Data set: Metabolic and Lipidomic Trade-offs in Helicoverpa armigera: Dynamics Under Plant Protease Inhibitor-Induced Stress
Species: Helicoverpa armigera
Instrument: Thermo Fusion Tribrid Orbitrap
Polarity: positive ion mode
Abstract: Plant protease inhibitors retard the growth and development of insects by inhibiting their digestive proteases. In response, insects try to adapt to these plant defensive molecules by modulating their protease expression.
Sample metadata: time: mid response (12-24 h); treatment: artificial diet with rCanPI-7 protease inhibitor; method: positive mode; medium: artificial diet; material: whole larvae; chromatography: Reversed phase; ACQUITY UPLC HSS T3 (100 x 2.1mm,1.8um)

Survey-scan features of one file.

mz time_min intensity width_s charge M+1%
1128.792 8.68 4.6e5 13 1 62
796.610 8.68 2.1e5 9 1 52
766.461 8.68 1.7e5 30 1 70
395.365 8.68 1.5e5 11 1 31
580.430 8.68 1.5e5 11 - -
928.534 8.68 9.1e4 34 - -
707.553 8.71 1.2e6 26 1 45
874.539 8.71 6.4e5 17 1 46
681.538 8.71 6.1e5 28 1 48
756.513 8.71 6.0e5 19 1 46
794.550 8.71 5.6e5 15 2 89
829.571 8.71 4.7e5 15 2 97
768.508 8.71 2.7e5 9 1 57
487.375 8.71 1.7e5 25 - -
420.316 8.71 1.4e5 25 - -
857.513 8.71 1.3e5 12 - -
689.472 8.71 1.1e5 25 1 53
879.494 8.71 8.8e4 10 1 51
778.495 8.71 7.2e4 23 - -
393.370 8.71 6.0e4 17 - -
661.511 8.74 7.6e5 17 1 48
647.509 8.74 4.4e5 15 1 44
527.368 8.74 7.1e4 8 - -
657.452 8.74 6.8e4 15 - -
522.412 8.74 6.1e4 15 - -
745.503 8.74 6.0e4 23 2 109
551.400 8.77 5.7e5 13 2 72
773.039 8.77 5.6e5 15 1 18
431.159 8.77 1.5e5 13 - -
683.494 8.77 1.0e5 17 - -
1084.766 8.80 5.9e5 15 1 61
807.558 8.80 4.6e5 15 2 93
419.313 8.80 3.9e5 34 - -
510.485 8.80 1.6e5 28 - -
553.480 8.80 7.7e4 30 - -
723.490 8.80 6.6e4 21 - -
750.524 8.84 7.2e5 15 2 89
574.374 8.84 6.1e5 13 1 30
685.511 8.84 4.7e5 13 1 47
405.272 8.84 2.2e5 13 1 21
752.584 8.84 1.0e5 11 1 43
596.448 8.84 9.2e4 11 - -
591.401 8.84 9.1e4 13 - -
681.479 8.84 8.2e4 122 - -
442.298 8.84 8.2e4 32 - -
529.324 8.84 7.4e4 57 - -
423.283 8.84 7.3e4 23 - -
508.272 8.84 7.2e4 32 - -
1040.740 8.87 9.6e5 13 1 60
740.519 8.87 4.7e5 23 - -
785.545 8.87 4.7e5 15 2 86
468.475 8.87 2.8e5 15 1 33
579.496 8.87 2.5e5 25 - -
297.277 8.87 1.6e5 13 - -
529.387 8.87 1.5e5 11 2 54
1044.772 8.87 1.1e5 11 - -
468.344 8.87 1.0e5 11 - -
728.511 8.90 6.8e5 15 2 77
690.546 8.90 4.0e5 11 1 25
784.487 8.90 3.7e5 11 1 46
826.534 8.90 2.0e5 15 1 50
365.375 8.90 9.4e4 13 - -
726.503 8.90 9.2e4 45 - -
425.408 8.90 8.2e4 11 - -
612.444 8.90 8.2e4 11 - -
510.391 8.90 7.6e4 13 - -
465.333 8.90 6.4e4 9 - -
403.352 8.93 5.8e5 13 1 28
536.501 8.93 3.9e5 15 1 40
441.295 8.93 2.9e5 30 - -
398.397 8.93 2.8e5 13 1 27
426.428 8.93 1.3e5 17 1 29
393.334 8.93 1.3e5 15 - -
782.493 8.93 1.0e5 13 1 50
509.370 8.93 8.7e4 11 - -
760.542 8.93 7.5e4 40 - -
996.714 8.96 1.1e6 15 1 58
586.501 8.96 9.5e5 23 1 41
706.498 8.96 6.0e5 17 2 81
763.532 8.96 4.3e5 15 2 92
731.490 8.96 3.1e5 15 1 44
398.342 8.96 2.5e5 15 1 38
936.614 8.96 2.2e5 11 1 58
786.524 8.96 2.1e5 13 1 58
552.467 8.96 1.8e5 45 - -
799.478 8.96 1.2e5 15 1 56
659.509 8.96 1.2e5 19 1 45
941.569 8.96 9.2e4 11 - -
867.464 8.96 7.8e4 15 1 70
778.555 8.96 6.9e4 9 - -
741.520 8.99 4.3e5 25 2 68
1000.745 8.99 2.0e5 13 1 69
500.464 8.99 1.2e5 28 - -
684.485 9.03 5.3e5 17 2 74
953.652 9.03 9.9e4 19 2 113
721.519 9.03 6.1e4 15 - -
597.505 9.06 1.5e5 28 1 40
760.488 9.06 1.3e5 15 1 57
695.552 9.06 9.0e4 40 - -
952.688 9.09 1.0e6 13 1 52
802.534 9.09 8.9e5 15 1 51
752.518 9.09 8.2e5 17 1 48
498.485 9.09 7.0e5 17 1 30
551.464 9.09 5.0e5 57 - -
662.472 9.09 4.2e5 17 2 75
820.602 9.09 3.2e5 15 1 47
488.391 9.09 1.7e5 13 - -
689.518 9.09 1.2e5 13 - -
716.563 9.09 1.1e5 13 1 54
493.347 9.09 8.7e4 15 - -
620.491 9.09 7.2e4 40 - -
956.719 9.12 3.0e5 13 1 69
719.506 9.12 2.7e5 19 2 93
909.626 9.12 2.6e5 17 2 96
931.639 9.12 1.8e5 19 2 90
569.474 9.12 1.0e5 17 - -
707.441 9.12 6.7e4 28 - -
505.422 9.12 6.3e4 11 - -
1066.755 9.12 6.2e4 11 - -
610.464 9.15 4.1e5 15 1 37
697.493 9.15 2.3e5 17 2 91
615.420 9.15 1.4e5 13 - -
639.527 9.15 1.0e5 38 - -
507.438 9.15 8.9e4 30 - -
431.385 9.15 5.9e4 11 - -
640.459 9.18 3.3e5 17 2 60
887.613 9.18 3.3e5 17 2 107
640.547 9.18 2.0e5 28 1 44
595.490 9.18 1.8e5 23 1 37
747.534 9.18 1.4e5 15 1 55
633.446 9.18 8.3e4 30 - -
582.469 9.18 7.4e4 28 - -
896.618 9.18 7.1e4 13 2 121
979.679 9.18 6.5e4 47 1 65
425.375 9.21 1.4e6 13 1 32
407.365 9.21 6.0e5 13 1 32
908.662 9.21 5.7e5 15 1 56
407.386 9.21 4.9e5 15 1 26
637.511 9.21 3.8e5 28 1 43
742.579 9.21 3.3e5 11 1 41
595.408 9.21 2.7e5 13 1 37
429.368 9.21 1.8e5 15 - -
758.469 9.21 1.6e5 15 1 45
874.605 9.21 1.3e5 13 2 92
573.426 9.21 1.3e5 11 - -
511.325 9.21 1.2e5 96 - -
653.969 9.21 1.1e5 17 - -
770.529 9.21 1.0e5 10 - -
424.412 9.21 9.8e4 13 - -
974.724 9.21 8.4e4 44 1 57
667.412 9.21 6.5e4 11 - -
599.426 9.21 6.1e4 21 - -
528.436 9.21 6.1e4 10 - -
530.453 9.25 1.4e6 13 1 33
758.529 9.25 7.8e5 19 1 49
523.352 9.25 6.7e5 13 1 39
645.466 9.25 3.5e5 28 1 48
912.693 9.25 3.4e5 11 1 62
529.433 9.25 3.0e5 11 1 49
540.423 9.25 2.6e5 13 1 32
640.511 9.25 2.2e5 32 1 32
649.511 9.25 1.8e5 15 1 41
675.480 9.25 1.8e5 23 2 71
442.402 9.25 1.5e5 11 - -
618.447 9.25 1.5e5 17 2 60
516.438 9.25 1.0e5 8 - -
868.503 9.25 9.9e4 15 1 54
678.523 9.25 9.6e4 28 - -
625.520 9.25 6.9e4 28 - -
800.516 9.28 7.8e5 15 1 48
702.503 9.28 7.7e5 17 1 42
631.454 9.28 2.4e5 15 2 53
429.348 9.28 1.1e5 9 - -
434.304 9.28 1.1e5 11 - -
961.570 9.28 7.4e4 13 - -
778.491 9.28 7.0e4 11 - -
659.402 9.28 6.6e4 19 - -
615.364 9.31 7.7e5 27 1 45
407.288 9.31 4.5e5 17 1 28
865.600 9.31 4.0e5 17 2 107
833.513 9.31 1.9e5 15 1 52
776.571 9.31 1.8e5 34 1 56
885.462 9.31 1.7e5 9 1 42
637.346 9.31 1.3e5 28 1 54
660.422 9.31 1.3e5 23 - -
666.475 9.31 1.1e5 13 2 60
609.505 9.31 9.1e4 17 - -
591.477 9.31 8.4e4 30 - -
780.513 9.31 8.3e4 30 1 58
972.709 9.31 6.7e4 36 - -
977.663 9.31 6.7e4 15 - -
917.433 9.31 6.1e4 9 - -
978.703 9.31 6.0e4 8 - -
649.498 9.34 1.4e6 23 1 40
850.539 9.34 6.4e5 21 1 52
843.587 9.34 4.3e5 19 2 103
644.543 9.34 4.1e5 17 1 43
830.579 9.34 2.3e5 15 2 102
635.521 9.34 2.3e5 23 1 45
584.485 9.34 2.0e5 15 1 35
855.495 9.34 1.6e5 13 1 55
903.492 9.34 1.5e5 27 1 48
852.591 9.34 1.3e5 13 2 118
900.555 9.34 1.3e5 21 1 49
619.477 9.34 1.2e5 28 - -
877.477 9.34 1.1e5 9 - -
732.513 9.34 1.1e5 27 1 55
596.433 9.34 8.6e4 28 - -
665.472 9.34 7.1e4 11 - -
694.557 9.34 6.8e4 23 - -
634.872 9.34 6.4e4 53 - -
627.516 9.34 6.1e4 9 - -
609.441 9.37 3.4e5 13 2 65
864.636 9.37 2.9e5 13 1 48
881.510 9.37 2.6e5 21 1 57
631.477 9.37 2.3e5 11 - -
670.464 9.37 2.1e5 13 - -
644.462 9.37 1.4e5 11 2 107
971.479 9.37 7.7e4 9 - -
670.558 9.40 1.2e6 25 1 44
876.555 9.40 1.1e6 25 1 51
822.557 9.40 4.3e5 21 1 51
368.386 9.40 4.3e5 17 1 24
642.527 9.40 2.9e5 38 1 47
868.667 9.40 2.8e5 9 1 57
590.474 9.40 2.2e5 34 - -
859.528 9.40 2.1e5 19 1 46
697.568 9.40 1.6e5 25 1 54
698.589 9.40 1.3e5 27 1 46
653.531 9.40 1.1e5 27 1 48
724.485 9.40 7.1e4 17 - -
414.428 9.40 6.4e4 13 - -
990.660 9.40 6.2e4 8 - -
1012.195 9.40 6.2e4 9 - -
661.524 9.44 7.3e5 15 1 48
615.495 9.44 5.9e5 15 1 41
647.482 9.44 5.6e5 40 1 43
395.386 9.44 4.9e5 13 1 24
650.532 9.44 4.9e5 17 - -
808.565 9.44 2.7e5 15 2 97
611.504 9.44 2.0e5 39 - -
691.487 9.44 1.6e5 27 1 55
796.542 9.44 1.6e5 27 - -
417.368 9.44 1.5e5 11 - -
678.563 9.44 1.1e5 11 - -
379.257 9.44 8.7e4 17 - -
788.613 9.44 7.8e4 40 - -
821.574 9.47 4.8e5 19 2 94
587.428 9.47 4.0e5 17 2 78
622.537 9.47 3.8e5 28 1 40
622.448 9.47 3.2e5 13 2 61
621.443 9.47 1.6e5 28 - -
671.463 9.47 1.5e5 17 1 46
689.431 9.47 7.4e4 10 - -
763.493 9.47 6.2e4 8 - -
766.534 9.50 5.0e5 17 1 45
695.506 9.50 4.1e5 15 1 39
1156.823 9.50 2.1e5 15 1 62
616.417 9.50 1.8e5 13 1 34
989.680 9.50 1.2e5 15 2 84
621.373 9.50 9.6e4 10 - -
558.457 9.50 6.5e4 40 - -
698.471 9.50 6.2e4 10 - -
708.454 9.50 6.0e4 11 - -
686.472 9.53 5.8e5 15 1 47
691.534 9.53 5.6e5 15 1 43
800.062 9.53 4.2e5 17 1 26
786.553 9.53 3.5e5 15 2 95
621.516 9.53 2.5e5 23 1 41
967.667 9.53 2.1e5 15 2 101
794.529 9.53 1.9e5 17 1 47
627.456 9.53 1.9e5 23 - -
709.569 9.53 1.5e5 23 - -
615.435 9.53 1.4e5 26 - -
820.610 9.53 1.2e5 11 - -
599.391 9.53 6.4e4 8 - -
762.523 9.56 9.4e5 15 1 41
1159.701 9.56 4.1e5 10 1 66
764.541 9.56 4.1e5 13 2 75
565.415 9.56 4.1e5 11 2 53
613.479 9.56 4.0e5 17 1 61
600.436 9.56 3.4e5 11 2 82
945.654 9.56 3.1e5 17 2 102
750.500 9.56 2.7e5 21 1 55
1112.797 9.56 2.7e5 11 1 63
767.479 9.56 2.0e5 13 - -
976.739 9.56 1.9e5 17 1 65
824.641 9.56 1.8e5 10 - -
1154.743 9.59 1.1e6 13 1 88
745.497 9.59 2.0e5 15 1 44
669.445 9.59 1.8e5 15 1 42
818.586 9.59 1.7e5 15 1 51
614.568 9.59 1.7e5 15 - -
1182.838 9.59 1.4e5 13 1 72
1175.672 9.59 1.3e5 8 - -
806.489 9.59 1.2e5 15 - -
613.621 9.59 1.0e5 15 - -
981.695 9.59 9.3e4 19 - -
822.617 9.59 9.0e4 8 - -
758.493 9.59 7.1e4 13 - -
788.539 9.63 1.1e6 19 1 43
648.516 9.63 9.5e5 17 1 36
631.489 9.63 9.0e5 23 1 43
506.417 9.63 8.0e5 11 1 33
523.433 9.63 4.0e5 21 1 34
629.472 9.63 2.8e5 38 1 50
573.484 9.63 2.7e5 13 1 31
793.494 9.63 2.5e5 11 1 40
534.448 9.63 2.4e5 9 - -
405.272 9.63 2.3e5 15 - -
785.539 9.63 2.3e5 17 - -
533.453 9.63 2.3e5 24 - -
482.490 9.63 2.1e5 11 - -
533.429 9.63 1.6e5 8 - -
775.478 9.63 1.2e5 9 - -
600.503 9.63 1.1e5 41 - -
748.557 9.63 1.1e5 11 - -
638.531 9.63 1.0e5 38 - -
1152.728 9.63 9.5e4 21 1 105
789.461 9.63 8.4e4 13 - -
713.515 9.63 7.5e4 17 - -
535.432 9.63 7.1e4 23 - -
685.509 9.66 1.0e6 15 - -
684.479 9.66 9.9e5 11 1 49
784.508 9.66 8.7e5 26 1 41
1138.749 9.66 5.6e5 13 1 77
777.548 9.66 5.4e5 13 2 66
743.028 9.66 3.8e5 15 - -
703.534 9.66 3.4e5 24 1 35
540.459 9.66 3.3e5 26 - -
545.414 9.66 2.8e5 23 - -
1138.811 9.66 2.8e5 11 1 47
578.422 9.66 2.6e5 13 2 88
446.116 9.66 2.5e5 174 - -
543.401 9.66 2.4e5 11 - -
512.548 9.66 2.2e5 11 - -
1143.704 9.66 2.2e5 13 - -
511.374 9.66 2.2e5 8 - -
541.462 9.66 2.1e5 21 - -
707.490 9.66 2.1e5 13 - -
661.511 9.66 1.7e5 13 - -
622.501 9.66 1.6e5 27 - -
412.412 9.66 1.6e5 19 - -
968.670 9.66 1.3e5 17 2 75
763.067 9.66 1.2e5 8 - -
768.513 9.66 1.1e5 9 - -
644.491 9.66 1.1e5 11 - -
779.052 9.66 1.1e5 15 - -
423.272 9.66 1.0e5 13 - -
815.476 9.66 8.9e4 11 - -
465.140 9.66 8.1e4 64 - -
434.394 9.66 7.3e4 9 - -
710.572 9.66 6.8e4 40 - -
712.487 9.69 1.2e6 21 1 55
534.482 9.69 1.1e6 11 1 37
762.502 9.69 8.1e5 11 1 52
923.641 9.69 6.4e5 11 2 89
1068.770 9.69 5.9e5 11 1 57
513.480 9.69 5.5e5 13 - -
513.526 9.69 4.2e5 11 - -
720.514 9.69 4.2e5 17 2 88
733.506 9.69 3.3e5 9 1 39
756.036 9.69 3.2e5 15 - -
293.209 9.69 2.6e5 123 - -
515.959 9.69 2.1e5 8 - -
605.472 9.69 2.0e5 25 - -
447.114 9.69 1.7e5 144 - -
572.434 9.69 9.3e4 11 - -
291.194 9.69 7.6e4 87 - -
901.628 9.72 7.0e5 17 1 59
512.472 9.72 4.6e5 13 - -
613.440 9.72 3.2e5 9 1 32
533.337 9.72 1.5e5 26 - -
734.469 9.72 1.3e5 13 - -
657.503 9.75 8.7e5 11 1 51
608.485 9.75 4.9e5 9 1 49
1094.786 9.75 3.7e5 17 1 74
698.501 9.75 3.1e5 17 2 78
603.456 9.75 1.9e5 28 - -
542.474 9.75 1.8e5 17 - -
844.503 9.75 1.7e5 9 - -
777.577 9.75 1.2e5 8 - -
782.466 9.78 1.2e6 7 1 44
826.531 9.78 1.0e6 9 1 51
716.519 9.78 9.9e5 15 1 44
879.615 9.78 7.4e5 17 2 102
620.521 9.78 6.9e5 11 1 34
1024.745 9.78 5.9e5 13 1 69
573.446 9.78 5.2e5 23 - -
530.344 9.78 4.3e5 6 - -
686.512 9.78 4.1e5 19 - -
699.540 9.78 4.0e5 15 1 44
619.501 9.78 3.8e5 11 - -
619.487 9.78 3.0e5 19 - -
549.448 9.78 2.9e5 19 1 30
772.545 9.78 2.9e5 15 - -
571.430 9.78 2.5e5 22 - -
824.573 9.78 1.9e5 13 - -
733.522 9.78 1.9e5 22 2 109
547.430 9.78 1.4e5 17 - -
